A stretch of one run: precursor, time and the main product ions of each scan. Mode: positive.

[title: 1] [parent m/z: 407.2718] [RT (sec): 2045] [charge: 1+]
                   mz    Relative intensity
             211.2102                    58
             253.1483                    49
             284.0549                   100
             305.2415                    77
             310.1800                    40
             313.3669                    38
             317.1783                    44
             335.2034                    88
             356.2420                    77
             371.1750                    85
//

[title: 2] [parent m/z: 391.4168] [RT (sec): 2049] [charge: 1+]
                   mz    Relative intensity
             229.1705                    13
             248.1481                     4
             255.0969                   100
             261.1165                     4
             282.2422                     3
             283.1484                     6
             303.1168                     7
             346.3342                     4
             374.3006                    12
//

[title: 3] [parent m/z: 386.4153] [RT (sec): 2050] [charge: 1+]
                   mz    Relative intensity
             201.1156                     5
             201.9826                     6
             251.0929                     5
             295.1364                    11
             357.2313                     4
             361.2303                    34
             368.2259                     8
             369.1904                   100
             370.2214                     8
             376.8047                     4
//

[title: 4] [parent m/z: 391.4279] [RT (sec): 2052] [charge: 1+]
                   mz    Relative intensity
             223.1472                     9
             237.0546                    33
             242.1790                    16
             255.1314                   100
             256.1793                    21
             273.2099                    16
             288.2108                    31
             304.0546                    33
             337.1794                    10
             347.2431                    14
//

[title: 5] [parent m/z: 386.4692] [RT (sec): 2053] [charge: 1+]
                   mz    Relative intensity
             201.1028                    10
             209.1192                     4
             213.1481                     4
             294.0860                     3
             295.1317                    10
             361.1687                    16
             362.0856                     4
             369.1918                   100
             370.1866                     4
//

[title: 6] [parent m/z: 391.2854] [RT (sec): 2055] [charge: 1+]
                   mz    Relative intensity
             221.9291                     9
             255.0721                   100
             256.0232                    19
             273.2106                     9
             274.0543                    10
             279.1489                     8
             306.1836                    14
             358.2737                     9
             361.1794                     9
             372.2944                    13
//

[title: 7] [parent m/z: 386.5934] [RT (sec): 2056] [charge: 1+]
                   mz    Relative intensity
             200.9952                     9
             272.1754                     9
             278.2420                    10
             281.1318                    11
             295.1407                    15
             311.3359                     9
             347.7115                    16
             361.2668                    41
             368.2966                    14
             369.2016                   100
//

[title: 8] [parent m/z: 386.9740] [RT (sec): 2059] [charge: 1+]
                   mz    Relative intensity
             201.0777                     9
             277.9920                     9
             319.2109                    17
             337.2678                    10
             351.2504                    14
             354.3163                    10
             361.2054                    16
             362.1864                     9
             368.1957                    19
             369.2224                   100
//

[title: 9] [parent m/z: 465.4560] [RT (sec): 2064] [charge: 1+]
                   mz    Relative intensity
             215.0704                    73
             233.1487                   100
             251.1477                    32
             273.1851                    19
             291.1323                    47
             293.1931                    17
             349.1914                    24
             350.0624                    17
             434.2740                    17
             447.2660                    42
//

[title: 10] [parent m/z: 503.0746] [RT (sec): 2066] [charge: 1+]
                   mz    Relative intensity
             209.0791                    34
             244.7759                    34
             307.1685                   100
             319.2441                    25
             321.1522                    54
             442.2927                    38
             457.1573                    25
             484.3607                    25
             485.3673                    85
             486.2366                    39
//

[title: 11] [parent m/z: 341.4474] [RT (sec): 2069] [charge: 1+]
                   mz    Relative intensity
             210.9296                    23
             229.1719                    37
             232.2106                    33
             257.1165                    33
             267.0230                    25
             285.0858                    58
             299.1792                    45
             323.2643                    30
             325.3209                    36
             326.2422                   100
//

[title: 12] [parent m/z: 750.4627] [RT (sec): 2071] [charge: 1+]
                   mz    Relative intensity
             342.2181                     6
             354.1878                     7
             402.2310                    14
             414.2555                    15
             446.2755                    13
             646.2922                    10
             674.2448                     5
             690.2959                     5
             706.3109                   100
             707.3108                    21
//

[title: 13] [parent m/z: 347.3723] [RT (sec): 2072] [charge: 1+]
                   mz    Relative intensity
             208.0860                    45
             228.8982                    30
             254.3034                    21
             273.1420                    46
             285.2116                    16
             291.9609                   100
             314.8979                    18
             315.1548                    18
             329.0540                    22
             331.9290                    18
//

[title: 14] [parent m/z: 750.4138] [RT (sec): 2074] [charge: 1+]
                   mz    Relative intensity
             230.0922                     8
             342.1601                     7
             354.1873                     8
             386.2397                     9
             402.2504                    10
             414.2787                    22
             446.2882                    23
             646.2947                    18
             706.3014                   100
             707.2567                    20
//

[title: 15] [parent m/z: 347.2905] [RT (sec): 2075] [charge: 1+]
                   mz    Relative intensity
             214.1174                    29
             275.1794                   100
             283.1475                    41
             287.1163                    43
             293.0547                    78
             305.3332                    28
             329.2503                    26
//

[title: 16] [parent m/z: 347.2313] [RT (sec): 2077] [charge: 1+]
                   mz    Relative intensity
             207.1485                    33
             211.0401                    28
             217.0630                    71
             225.0236                   100
             258.0859                    52
             260.1155                    29
             261.0859                    69
             283.3354                    30
             303.2419                    60
             305.2421                    43
//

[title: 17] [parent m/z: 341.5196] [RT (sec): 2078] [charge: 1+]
                   mz    Relative intensity
             204.9908                    78
             209.0854                    77
             224.0856                    23
             256.9600                    32
             282.2114                    70
             296.3022                    21
             305.0541                    26
             313.1792                    97
             322.9925                   100
             325.1557                    56
//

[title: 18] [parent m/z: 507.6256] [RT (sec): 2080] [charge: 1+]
                   mz    Relative intensity
             471.3448                   100
             472.3655                    35
             489.3497                    34
             490.3194                     8
//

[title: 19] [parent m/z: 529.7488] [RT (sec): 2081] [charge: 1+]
                   mz    Relative intensity
             440.3789                     8
             482.3855                   100
             483.3832                    37
             484.3049                     7
             493.3334                     6
             495.3196                     7
             507.2735                     6
             511.2855                    28
             511.4055                     8
             512.3139                    18
//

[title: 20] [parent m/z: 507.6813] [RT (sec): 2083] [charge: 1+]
                   mz    Relative intensity
             471.3670                   100
             472.3356                    36
             489.3581                    26
             490.3822                     6
//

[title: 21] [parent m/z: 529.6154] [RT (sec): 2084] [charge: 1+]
                   mz    Relative intensity
             319.2109                     6
             427.2513                     6
             454.3175                     6
             482.3697                   100
             483.3207                    24
             497.3774                     7
             511.2808                    28
             512.3102                    16
             515.7108                     6
             519.1486                     6
//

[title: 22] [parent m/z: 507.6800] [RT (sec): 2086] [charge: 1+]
                   mz    Relative intensity
             471.3453                   100
             471.5483                     5
             472.3405                    32
             489.3539                    35
             490.3036                     7
//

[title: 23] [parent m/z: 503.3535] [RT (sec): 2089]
                   mz    Relative intensity
             209.1046                     8
             307.1932                    36
             321.1938                    41
             347.1801                    12
             361.1031                     7
             467.1928                    16
             467.4272                     8
             485.2883                   100
             486.3561                    21
             494.3138                    17
//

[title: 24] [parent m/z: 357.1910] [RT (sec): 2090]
                   mz    Relative intensity
             221.1377                    66
             228.1544                    61
             239.0990                    48
             310.1902                    36
             321.1995                    38
             333.2420                    62
             338.1964                    87
             338.3991                    48
             339.1208                   100
             339.3279                    55
//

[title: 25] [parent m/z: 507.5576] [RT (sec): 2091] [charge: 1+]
                   mz    Relative intensity
             371.2625                     3
             471.3695                   100
             472.3744                    20
             489.3566                    40
             490.3724                     4
//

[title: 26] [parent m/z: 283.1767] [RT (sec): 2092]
                   mz    Relative intensity
             209.0234                    40
             236.1794                    64
             240.0828                    13
             246.1486                    42
             247.2697                   100
             262.9545                     8
             273.1778                    10
//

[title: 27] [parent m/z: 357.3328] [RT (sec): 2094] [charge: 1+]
                   mz    Relative intensity
             213.1484                     8
             220.9994                    12
             296.1486                    11
             297.1812                    13
             321.2351                    12
             333.2733                    26
             334.1491                    10
             339.1673                   100
             339.9973                    23
             347.1797                     9
//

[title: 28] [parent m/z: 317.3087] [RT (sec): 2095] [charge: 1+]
                   mz    Relative intensity
             201.1128                    16
             202.1481                    13
             239.1869                    52
             253.1890                    22
             257.0296                    34
             261.1234                    28
             271.1544                    32
             281.0945                    27
             289.2940                    16
             299.1413                   100
//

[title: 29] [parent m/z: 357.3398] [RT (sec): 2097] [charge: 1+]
                   mz    Relative intensity
             203.1793                    22
             245.1348                    12
             294.1796                    20
             297.1429                    26
             301.2000                    12
             312.0236                    12
             312.2788                    14
             321.1171                    17
             338.1980                    17
             339.1627                   100
//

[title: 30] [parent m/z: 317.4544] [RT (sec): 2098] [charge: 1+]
                   mz    Relative intensity
             201.1190                    43
             229.0394                    15
             239.1654                    63
             245.1484                    12
             253.1484                    14
             257.1311                    26
             261.1455                    14
             271.1607                    56
             281.1789                    23
             299.1858                   100
//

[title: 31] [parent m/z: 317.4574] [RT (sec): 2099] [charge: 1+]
                   mz    Relative intensity
             201.0831                    30
             201.2552                    13
             205.0858                    14
             229.0528                    31
             239.1504                    80
             257.1475                    48
             271.1160                    22
             275.1483                    15
             289.1276                    29
             299.1390                   100
//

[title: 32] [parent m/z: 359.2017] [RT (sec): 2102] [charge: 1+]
                   mz    Relative intensity
             201.1792                    37
             270.0231                    88
             281.2108                    56
             284.9922                    51
             298.3045                    38
             300.2582                   100
             303.1715                    99
             322.3045                    46
             340.2958                    66
             341.0702                    65
//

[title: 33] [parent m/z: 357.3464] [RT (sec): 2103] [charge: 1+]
                   mz    Relative intensity
             203.0855                    12
             213.0932                    32
             221.0819                    16
             255.1792                    12
             275.1173                    15
             297.0764                    44
             298.2107                    34
             301.1484                    47
             321.1771                    21
             339.2479                   100
//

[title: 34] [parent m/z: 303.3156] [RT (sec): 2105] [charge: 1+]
                   mz    Relative intensity
             217.0855                    43
             239.0853                    46
             282.0859                   100
             284.2097                    21
             285.2397                     6
             294.9596                    23
//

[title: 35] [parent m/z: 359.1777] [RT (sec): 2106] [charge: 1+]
                   mz    Relative intensity
             206.9913                    21
             220.9908                    37
             273.1483                    65
             285.0854                    18
             303.1175                    19
             322.2042                    90
             323.2419                    75
             328.2422                    28
             330.2736                   100
             340.1783                    88
//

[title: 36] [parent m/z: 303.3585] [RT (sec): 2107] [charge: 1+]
                   mz    Relative intensity
             212.2099                    12
             239.1163                    22
             286.2114                   100
//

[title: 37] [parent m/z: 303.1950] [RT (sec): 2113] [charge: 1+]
                   mz    Relative intensity
             212.2722                   100
             218.0232                    78
             273.1448                    27
//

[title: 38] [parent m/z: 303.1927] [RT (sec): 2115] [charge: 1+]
                   mz    Relative intensity
             214.1477                   100
             226.2108                    59
//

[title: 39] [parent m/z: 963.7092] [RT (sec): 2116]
                   mz    Relative intensity
             508.2112                    78
             557.3364                    76
             576.7424                    53
             604.3011                    73
             616.2232                    68
             665.0551                   100
             927.5121                    70
             945.3015                    54
             945.5783                    57
             946.4471                    91
//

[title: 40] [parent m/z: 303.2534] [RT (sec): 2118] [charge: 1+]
                   mz    Relative intensity
             212.2416                    41
             231.0854                    51
             265.1153                     7
             285.4920                   100
//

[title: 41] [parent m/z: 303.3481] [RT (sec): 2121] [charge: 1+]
                   mz    Relative intensity
             201.0847                    38
             212.2418                   100
             215.1154                    34
             249.0796                     5
             285.2407                    31
//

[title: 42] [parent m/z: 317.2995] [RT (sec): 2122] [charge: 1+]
                   mz    Relative intensity
             200.1163                    90
             204.1452                    16
             225.0231                    74
             226.1732                    16
             256.1163                    27
             259.2107                   100
             261.0547                    45
             261.2665                     8
             269.1166                    28
             280.0228                    20
//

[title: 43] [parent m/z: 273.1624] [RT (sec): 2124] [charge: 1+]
                   mz    Relative intensity
             226.1428                     7
             240.1792                    21
             256.1472                    24
             259.2421                   100
//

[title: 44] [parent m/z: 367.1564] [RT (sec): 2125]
                   mz    Relative intensity
             203.1482                    20
             208.2418                    13
             229.0737                   100
             303.0883                    18
             321.2156                    13
             322.3305                    20
             324.2105                    16
             331.1170                    26
             348.2280                    37
             349.2017                    20
//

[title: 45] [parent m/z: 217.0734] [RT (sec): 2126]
                   mz    Relative intensity
             210.8360                   100
//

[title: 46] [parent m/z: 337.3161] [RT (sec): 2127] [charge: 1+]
                   mz    Relative intensity
             237.0547                    15
             253.1247                    17
             277.1504                    72
             277.3218                    24
             281.0927                    14
             298.9922                    56
             309.2104                    38
             319.1817                   100
             319.3292                    52
             322.0852                    37
//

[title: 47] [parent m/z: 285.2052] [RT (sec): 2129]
                   mz    Relative intensity
             206.9921                    39
             209.9294                    63
             223.2107                    37
             256.3046                   100
             267.2012                    86
             269.1796                    59
             275.1796                    37
//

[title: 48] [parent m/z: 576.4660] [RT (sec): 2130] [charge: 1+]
                   mz    Relative intensity
             350.1798                    41
             441.1974                    57
             461.2019                    31
             463.2764                    63
             516.2727                    31
             517.2581                    56
             523.2203                    69
             541.2952                    43
             558.3198                    77
             559.2991                   100
//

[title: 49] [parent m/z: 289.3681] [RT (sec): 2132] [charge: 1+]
                   mz    Relative intensity
             267.9609                   100
//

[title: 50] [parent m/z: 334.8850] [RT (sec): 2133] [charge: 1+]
                   mz    Relative intensity
             244.9297                    14
             265.2097                    29
             275.1799                     9
             276.2106                    81
             276.9597                    41
             286.0547                    22
             288.0222                    18
             288.9920                    28
             316.2103                    32
             317.2732                   100
//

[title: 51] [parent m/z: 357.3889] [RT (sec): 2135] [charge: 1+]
                   mz    Relative intensity
             209.0925                    27
             220.9735                    80
             228.9613                    18
             235.2109                    30
             288.0229                    30
             289.8983                    26
             297.0969                   100
             321.1580                    34
             339.1098                    43
             339.3040                    37
//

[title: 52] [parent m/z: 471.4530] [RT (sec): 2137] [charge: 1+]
                   mz    Relative intensity
             313.1106                    56
             314.1078                    12
             327.1346                   100
             383.1657                    76
             383.3239                    12
             384.1685                    27
             409.3068                    11
             447.8984                    15
             452.2407                    16
             453.2069                    16
//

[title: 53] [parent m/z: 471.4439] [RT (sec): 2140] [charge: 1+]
                   mz    Relative intensity
             310.0547                     6
             313.1674                    23
             314.1241                    12
             327.0821                   100
             328.2300                    17
             383.1730                    67
             384.1641                     7
             435.3453                     9
             438.1482                     7
             453.4500                     6
//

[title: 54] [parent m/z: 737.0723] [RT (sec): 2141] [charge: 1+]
                   mz    Relative intensity
             447.3091                    24
             505.3063                    34
             603.3719                    30
             618.3180                    41
             676.3152                   100
             677.2646                    49
             678.2097                    29
             679.4380                    56
             691.6729                    35
             718.3121                    50
//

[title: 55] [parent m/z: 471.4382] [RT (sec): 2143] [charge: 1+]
                   mz    Relative intensity
             299.1103                    10
             310.0548                     7
             313.1268                    71
             327.1682                   100
             328.1016                    11
             334.1799                    13
             340.1797                     8
             383.1775                    85
             383.2913                     6
             384.2071                     8
//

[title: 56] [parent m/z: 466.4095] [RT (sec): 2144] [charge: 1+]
                   mz    Relative intensity
             217.0392                     5
             317.2191                     9
             331.1503                   100
             332.1548                    16
             449.2698                    27
//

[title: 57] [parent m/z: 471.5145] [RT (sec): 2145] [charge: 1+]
                   mz    Relative intensity
             288.9609                     8
             313.0723                    36
             313.2397                    15
             327.1637                    52
             336.0867                     8
             357.2155                    10
             371.1485                     8
             383.2006                   100
             384.2421                    14
             453.1242                     8
//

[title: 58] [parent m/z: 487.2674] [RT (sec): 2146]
                   mz    Relative intensity
             340.1657                    36
             351.2144                   100
             369.2825                    53
             372.1622                    61
             397.2697                    44
             427.3533                    56
             444.2572                    57
             468.3297                    50
             469.2829                    56
             470.2004                    70
//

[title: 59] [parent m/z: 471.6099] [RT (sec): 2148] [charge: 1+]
                   mz    Relative intensity
             284.0547                     7
             313.1161                    54
             314.1913                    11
             327.1086                   100
             335.2447                     7
             355.2057                     7
             383.2156                    56
             435.3366                    11
             453.1837                    11
             454.2617                    12
//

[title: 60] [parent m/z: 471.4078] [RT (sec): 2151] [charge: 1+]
                   mz    Relative intensity
             313.1523                    64
             327.0931                    78
             335.1826                    31
             362.1749                    24
             383.1895                   100
             384.1778                    33
             435.2669                    16
             452.2902                    42
             453.2320                    26
             454.3689                    15
//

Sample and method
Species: Salinispora
Acquired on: amaZon X
Preparation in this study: Crude extracts of Salinispora cultures analysed by LC-MS/MS in positive mode on an amaZon X ion-trap instrument.
Material: crude extract of culture
Method: positive mode, amaZon X ion trap
Title: Salinispora species from Brazil
